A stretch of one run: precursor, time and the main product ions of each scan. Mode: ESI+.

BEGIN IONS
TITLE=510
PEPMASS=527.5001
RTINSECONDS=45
60.0463 48
71.0850 11
74.0648 11
83.0879 11
109.1072 11
130.0681 16
131.0718 11
183.1753 16
187.0741 11
210.1908 22
228.2016 22
229.2324 16
237.2269 16
271.2507 321
282.2880 40
300.3041 101
318.3106 94
491.4781 46
509.4831 102
521.3454 16
521.4834 232
527.4956 999
END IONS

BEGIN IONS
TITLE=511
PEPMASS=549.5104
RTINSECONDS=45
57.0708 39
67.0559 18
69.0698 26
71.0874 34
81.0711 50
83.0879 36
85.1035 38
95.0884 59
97.1039 36
109.1028 43
111.1201 22
121.1035 27
123.1208 36
135.1202 21
137.1353 17
151.1525 14
211.2108 32
237.2291 28
239.2464 34
265.2593 26
527.5053 26
549.5079 999
END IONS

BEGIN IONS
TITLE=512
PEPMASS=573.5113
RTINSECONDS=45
67.0547 51
69.0733 37
71.0862 25
79.0567 20
81.0711 71
83.0866 50
93.0723 20
95.0856 106
97.1039 30
99.0859 20
105.0730 20
109.1042 90
121.1097 25
123.1224 35
133.1037 20
135.1185 48
149.1446 25
237.2291 81
239.2421 39
263.2489 39
549.5145 799
573.5105 999
END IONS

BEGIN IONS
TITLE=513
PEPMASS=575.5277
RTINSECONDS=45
67.0559 17
69.0721 20
71.0850 8
81.0724 27
83.0879 19
93.0723 7
95.0884 35
97.1039 30
109.1057 24
111.1187 15
121.1020 19
123.1177 14
135.1185 20
137.1386 12
149.1360 13
151.1525 7
219.2202 9
237.2313 39
247.2531 11
265.2616 38
573.5038 20
575.5283 999
END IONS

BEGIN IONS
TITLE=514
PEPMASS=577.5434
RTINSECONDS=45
57.0719 16
67.0559 12
69.0698 14
71.0886 13
81.0724 16
83.0879 24
85.1035 11
95.0884 37
97.1052 12
109.1042 20
111.1172 8
121.1035 7
123.1208 12
125.1344 7
135.1202 11
137.1386 6
163.1552 5
239.2464 31
247.2487 7
265.2639 32
575.5249 91
577.5428 999
END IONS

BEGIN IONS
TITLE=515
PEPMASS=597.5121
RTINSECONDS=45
239.2421 34
265.2593 28
311.2717 32
577.5428 999
597.5108 79
END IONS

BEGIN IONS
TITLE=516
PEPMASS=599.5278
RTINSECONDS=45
41.0394 38
67.0547 38
71.0898 38
79.0529 75
81.0737 75
83.0905 38
93.0737 56
95.0966 38
105.0745 38
107.0908 38
109.1086 38
117.0778 38
119.0844 56
121.1081 75
131.0863 38
137.1353 38
163.1480 56
203.1902 56
311.2717 102
313.2808 205
597.5211 103
599.5221 999
END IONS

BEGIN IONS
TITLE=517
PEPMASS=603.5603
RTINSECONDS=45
41.0385 5
57.0730 9
67.0547 19
69.0721 16
71.0507 7
81.0711 26
83.0879 29
95.0897 25
97.1039 24
107.0864 15
109.1042 29
111.1216 9
121.1051 23
123.1193 9
135.1185 28
149.1378 9
151.1525 7
247.2531 26
265.2570 79
599.5221 21
601.6954 7
603.5584 999
END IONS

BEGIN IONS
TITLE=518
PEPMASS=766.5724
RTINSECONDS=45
89.0586 28
133.0907 22
177.1206 22
221.1408 22
291.2432 22
313.2907 22
577.5428 999
603.5584 243
749.5253 171
END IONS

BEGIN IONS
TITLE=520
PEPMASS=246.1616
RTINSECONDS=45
55.0579 386
57.0719 142
58.9968 999
67.0582 548
69.0721 955
74.0068 84
76.0237 478
79.0567 88
81.0724 881
83.0879 523
86.9925 715
88.0245 185
97.1080 84
99.0286 101
101.0443 308
105.0025 225
116.0567 245
123.1209 107
142.1624 850
200.1567 326
229.1346 119
246.1649 97
END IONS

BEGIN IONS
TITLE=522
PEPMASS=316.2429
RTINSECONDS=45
55.0558 137
57.0709 181
58.9957 106
67.0559 214
69.0710 324
71.0850 107
72.0826 157
76.0224 142
81.0737 216
83.0854 212
87.0292 266
95.0898 202
97.1039 185
101.0443 205
109.1028 159
116.0552 99
123.1193 111
144.0874 142
212.2456 999
270.2357 517
299.2117 156
316.2455 280
END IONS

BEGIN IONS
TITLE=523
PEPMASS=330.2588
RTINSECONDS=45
55.0558 170
57.0719 191
67.0571 221
69.0721 446
71.0850 118
76.0249 148
81.0712 322
83.0892 297
86.0982 601
87.0305 148
95.0870 437
97.1053 282
101.0457 162
109.1028 267
157.1389 118
212.2415 118
226.2612 999
241.2069 148
268.1812 118
284.2537 403
312.1253 377
330.2631 376
END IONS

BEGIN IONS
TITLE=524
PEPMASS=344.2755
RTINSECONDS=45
55.0537 82
57.0709 122
58.9947 90
67.0559 221
69.0721 249
71.0862 129
76.0224 168
81.0712 294
83.0866 295
87.0292 225
95.0884 330
97.1039 216
101.0428 163
109.1043 202
116.0567 96
120.0850 92
123.1193 77
240.2758 999
255.2255 82
298.2668 628
327.2435 77
344.2795 348
END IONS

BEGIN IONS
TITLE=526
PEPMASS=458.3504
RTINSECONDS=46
45.0341 374
57.0326 374
59.0497 224
71.0922 224
73.0343 224
75.0465 299
76.0237 150
85.1048 224
87.0489 150
89.0613 671
99.0832 299
113.0664 224
115.0792 374
117.0915 224
121.0664 299
133.0908 999
165.0961 224
173.1185 224
177.1169 224
191.1443 224
326.2985 299
372.3233 374
END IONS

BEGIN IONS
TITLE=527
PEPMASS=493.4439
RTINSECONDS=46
57.0698 86
67.0559 130
69.0745 86
71.0874 216
72.0826 130
77.0416 86
81.0724 130
83.0892 130
85.1048 86
86.0995 86
95.0870 216
97.1053 86
99.0818 86
109.1043 283
123.1193 130
135.1219 264
183.1792 173
211.2109 130
339.3040 173
362.2584 130
376.2712 130
493.4462 999
END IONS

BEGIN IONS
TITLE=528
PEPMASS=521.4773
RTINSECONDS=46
57.0709 218
67.0548 108
69.0710 49
71.0874 126
81.0737 82
83.0854 131
85.1048 82
95.0870 193
97.1080 49
105.0745 133
109.1043 65
111.1232 126
121.1036 82
123.1224 65
133.0940 49
135.1219 65
183.1773 49
191.1831 49
211.2170 82
237.2292 49
493.4431 65
521.4740 999
END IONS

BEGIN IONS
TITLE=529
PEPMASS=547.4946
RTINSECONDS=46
55.0579 22
57.0751 22
67.0571 43
69.0698 54
71.0874 32
81.0699 100
83.0892 123
86.0982 32
93.0710 32
95.0870 134
97.1039 54
107.0865 32
109.1028 54
111.1172 43
121.1051 54
123.1193 85
135.1219 88
149.1378 43
219.2161 76
237.2249 99
521.4772 214
547.4905 999
END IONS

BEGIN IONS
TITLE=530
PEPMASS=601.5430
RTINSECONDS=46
95.0884 81
109.1116 41
121.1036 81
123.1224 41
133.0908 41
135.1219 41
144.0520 41
149.1395 41
151.1440 41
159.1217 81
173.1130 41
177.1712 41
205.0415 41
219.2140 41
237.2270 81
246.1649 81
265.2617 122
314.2892 81
323.2845 81
547.5135 549
583.4211 81
601.5405 999
END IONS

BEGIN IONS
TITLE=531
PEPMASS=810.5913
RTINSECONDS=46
89.0599 24
127.1548 24
133.0908 48
155.0757 99
173.0871 24
175.1064 24
177.1188 36
241.1131 48
259.1312 36
327.1520 48
335.2725 36
345.1745 48
363.1899 48
431.2258 48
449.2266 48
517.2368 48
601.5405 60
621.4952 36
707.3403 48
793.3602 36
793.5621 219
810.5929 999
END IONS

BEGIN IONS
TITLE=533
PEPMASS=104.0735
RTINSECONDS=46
44.0520 999
END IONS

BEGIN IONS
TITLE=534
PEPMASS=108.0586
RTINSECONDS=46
54.0345 214
81.0471 999
93.0574 27
END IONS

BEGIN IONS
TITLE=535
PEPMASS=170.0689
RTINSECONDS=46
43.0181 328
54.0335 492
61.0118 328
65.0367 328
70.0615 164
70.9950 328
72.0325 164
77.0367 328
79.0579 164
80.0620 164
81.0433 656
82.0523 164
84.0850 656
86.0956 328
93.0601 656
99.0314 328
112.0822 328
114.0938 328
116.0461 328
139.0495 999
152.0559 492
153.0505 328
END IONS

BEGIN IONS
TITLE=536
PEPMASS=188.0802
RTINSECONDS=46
58.9947 105
65.0401 120
85.0102 27
87.0279 89
97.0125 33
99.0258 323
106.0680 99
107.0748 266
138.0388 45
139.0495 999
140.0555 426
152.0559 533
170.0681 745
END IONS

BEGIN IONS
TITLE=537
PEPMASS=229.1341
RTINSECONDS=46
41.0394 342
67.0559 342
68.0586 342
69.0733 342
70.0673 257
81.0762 342
82.0714 342
83.0879 477
87.0266 257
91.0578 469
92.0583 673
93.0723 555
95.0925 257
96.0914 342
97.0651 257
99.0272 257
107.0908 342
114.0968 257
119.0722 257
139.0462 999
140.0589 342
170.0699 601
END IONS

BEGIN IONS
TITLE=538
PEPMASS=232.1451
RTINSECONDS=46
41.0439 146
44.0539 146
55.0569 291
57.9876 146
58.9968 878
67.0571 900
69.0710 999
70.0650 219
73.0115 291
74.0056 219
76.0237 364
81.0712 219
83.0892 219
87.0266 560
88.0232 219
93.0696 219
105.0068 219
109.1043 219
116.0567 219
128.1488 839
154.1268 291
186.1374 440
END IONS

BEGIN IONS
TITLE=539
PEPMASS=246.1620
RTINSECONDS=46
41.0394 105
55.0548 517
57.0719 195
58.9957 887
67.0548 611
69.0710 781
74.0080 75
76.0224 271
79.0554 119
81.0724 932
83.0879 447
85.0115 83
86.9912 519
88.0219 118
99.0286 93
101.0443 192
105.0039 216
116.0552 250
123.1209 91
142.1624 999
200.1527 282
229.1283 106
END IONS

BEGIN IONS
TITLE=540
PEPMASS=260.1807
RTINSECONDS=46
55.0537 415
56.0499 113
57.0687 113
58.9957 620
67.0571 524
69.0710 579
72.0826 409
76.0237 303
81.0750 500
83.0866 345
87.0279 362
90.0388 306
95.0870 263
101.0428 213
105.0025 315
116.0567 160
142.1624 685
144.0858 999
156.1785 141
200.1527 273
214.1643 279
229.1325 141
END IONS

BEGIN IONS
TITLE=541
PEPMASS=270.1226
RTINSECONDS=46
43.0172 32
67.0548 63
77.0416 63
81.0699 47
87.0476 142
91.0591 63
94.0688 47
95.0857 63
103.0403 47
105.0342 145
123.0725 173
137.0877 63
138.0586 159
150.0591 92
156.1749 47
164.0774 63
210.1909 47
224.1143 301
240.1125 47
242.1245 868
252.1120 464
270.1202 999
END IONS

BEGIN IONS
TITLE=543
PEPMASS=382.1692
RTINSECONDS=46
182.0549 468
194.0542 164
250.1210 999
382.1688 115
END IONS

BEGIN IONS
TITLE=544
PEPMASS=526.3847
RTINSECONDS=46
146.0611 30
159.0969 180
182.0549 98
188.0751 999
194.0581 39
205.1039 593
216.1205 24
244.1208 24
250.1210 221
262.1238 62
294.2876 93
322.2872 24
337.2852 51
354.2889 30
382.1771 50
413.3845 24
508.3831 24
END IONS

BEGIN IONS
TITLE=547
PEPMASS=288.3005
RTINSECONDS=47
41.0394 7
43.0550 23
57.0709 52
70.0662 67
71.0862 30
85.1035 15
88.0786 155
102.0952 34
106.0897 133
230.2571 7
244.2701 11
256.2728 62
270.2888 86
274.2845 361
288.3008 999
END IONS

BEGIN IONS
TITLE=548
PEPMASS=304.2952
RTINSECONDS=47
43.0550 26
56.0499 55
57.0698 85
58.0668 27
70.0662 20
71.0886 55
74.0624 61
85.1048 22
88.0773 87
106.0897 67
122.0845 45
256.2728 89
270.2888 110
288.3008 999
END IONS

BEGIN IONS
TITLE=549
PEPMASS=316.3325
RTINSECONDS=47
43.0550 10
44.0502 6
57.0709 34
70.0662 45
71.0862 16
85.1035 10
88.0773 82
102.0924 31
106.0868 82
256.2728 7
272.3027 12
298.3203 104
316.3330 999
END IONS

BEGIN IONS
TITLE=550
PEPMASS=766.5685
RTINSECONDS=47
184.0800 61
316.3305 44
339.3040 23
625.5449 999
END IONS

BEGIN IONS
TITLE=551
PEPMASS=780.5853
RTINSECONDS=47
184.0800 749
625.5414 38
780.5867 999
END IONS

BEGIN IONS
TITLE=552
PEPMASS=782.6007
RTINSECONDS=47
184.0800 624
780.5828 96
782.5983 999
END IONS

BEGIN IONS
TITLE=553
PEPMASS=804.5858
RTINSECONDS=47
184.0781 678
782.6023 456
804.5863 999
END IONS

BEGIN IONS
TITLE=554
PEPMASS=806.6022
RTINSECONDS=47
184.0800 527
804.5863 46
806.6006 999
END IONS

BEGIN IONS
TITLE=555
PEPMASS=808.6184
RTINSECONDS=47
184.0800 557
806.6006 83
808.6176 999
END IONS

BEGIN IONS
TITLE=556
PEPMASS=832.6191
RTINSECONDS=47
184.0800 462
808.6176 353
832.6192 999
END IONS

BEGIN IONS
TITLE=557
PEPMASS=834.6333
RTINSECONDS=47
184.0800 491
832.6152 185
834.6318 999
END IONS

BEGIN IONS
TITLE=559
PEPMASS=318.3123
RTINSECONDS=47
70.0673 45
88.0799 136
102.0952 92
256.2751 999
300.3043 44
318.3132 552
END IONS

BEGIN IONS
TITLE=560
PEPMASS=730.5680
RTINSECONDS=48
184.0800 999
730.5671 657
END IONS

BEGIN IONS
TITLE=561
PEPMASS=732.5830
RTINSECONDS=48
184.0800 999
730.5671 68
732.5856 756
END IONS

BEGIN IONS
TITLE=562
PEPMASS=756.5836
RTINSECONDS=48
184.0800 999
732.5856 270
756.5871 964
END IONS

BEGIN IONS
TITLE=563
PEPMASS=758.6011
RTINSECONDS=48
184.0800 999
756.5909 21
758.6024 909
END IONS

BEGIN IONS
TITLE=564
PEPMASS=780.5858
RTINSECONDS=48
184.0800 851
758.6024 480
780.5867 999
END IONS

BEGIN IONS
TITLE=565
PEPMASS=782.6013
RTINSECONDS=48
184.0800 746
780.5867 152
782.6023 999
END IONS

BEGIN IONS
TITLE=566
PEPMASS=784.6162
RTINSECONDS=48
184.0800 603
782.6023 194
784.6165 999
END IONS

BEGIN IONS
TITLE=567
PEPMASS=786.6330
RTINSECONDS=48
184.0800 654
784.6165 97
786.6294 999
END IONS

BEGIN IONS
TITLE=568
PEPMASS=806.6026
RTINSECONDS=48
184.0800 585
786.6334 231
806.6047 999
END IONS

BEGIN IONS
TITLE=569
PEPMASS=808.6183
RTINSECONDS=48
184.0800 566
806.6047 87
808.6176 999
END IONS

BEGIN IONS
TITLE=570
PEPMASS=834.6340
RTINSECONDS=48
184.0800 501
185.0805 12
808.6215 374
834.6359 999
END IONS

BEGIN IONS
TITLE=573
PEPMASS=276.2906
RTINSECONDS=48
57.0708 52
70.0661 44
71.0862 22
88.0785 118
89.0811 24
102.0937 32
106.0881 78
230.2569 21
256.2748 136
258.2788 26
274.2842 999
276.2919 231
END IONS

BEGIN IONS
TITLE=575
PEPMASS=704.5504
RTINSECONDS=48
184.0798 999
704.5504 511
END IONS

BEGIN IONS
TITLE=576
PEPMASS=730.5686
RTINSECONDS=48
184.0798 999
730.5703 610
END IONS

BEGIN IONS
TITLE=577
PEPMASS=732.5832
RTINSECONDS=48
184.0798 999
730.5665 55
732.5850 706
END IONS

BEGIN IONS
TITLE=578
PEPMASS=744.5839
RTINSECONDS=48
184.0798 999
732.5850 925
744.5853 469
END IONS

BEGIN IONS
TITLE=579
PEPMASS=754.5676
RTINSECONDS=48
86.0982 25
184.0798 614
571.4927 17
695.4964 49
744.5853 166
754.5661 999
END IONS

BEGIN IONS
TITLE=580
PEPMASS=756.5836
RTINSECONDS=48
184.0798 976
754.5699 93
756.5826 999
END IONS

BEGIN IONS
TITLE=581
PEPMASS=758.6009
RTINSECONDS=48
184.0798 999
756.5903 20
758.6017 880
END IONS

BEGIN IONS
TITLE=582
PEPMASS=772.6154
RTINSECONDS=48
184.0798 574
758.6017 999
772.6122 197
END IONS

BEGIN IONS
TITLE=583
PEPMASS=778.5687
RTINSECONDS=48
86.0982 21
184.0798 848
719.4941 32
772.6201 190
778.5692 999
END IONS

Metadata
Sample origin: Homo sapiens
Instrument: ABI Sciex 6600 TripleTOF
Genotype: YEATS8 knockdown
Strain: MCF-7
Material: breast cancer cells
Sample: sample source: MCF-7 cell; chromatography: Reversed phase; ACQUITY UPLC BEH Amide (100 x 2.1mm,1.7um)
Title: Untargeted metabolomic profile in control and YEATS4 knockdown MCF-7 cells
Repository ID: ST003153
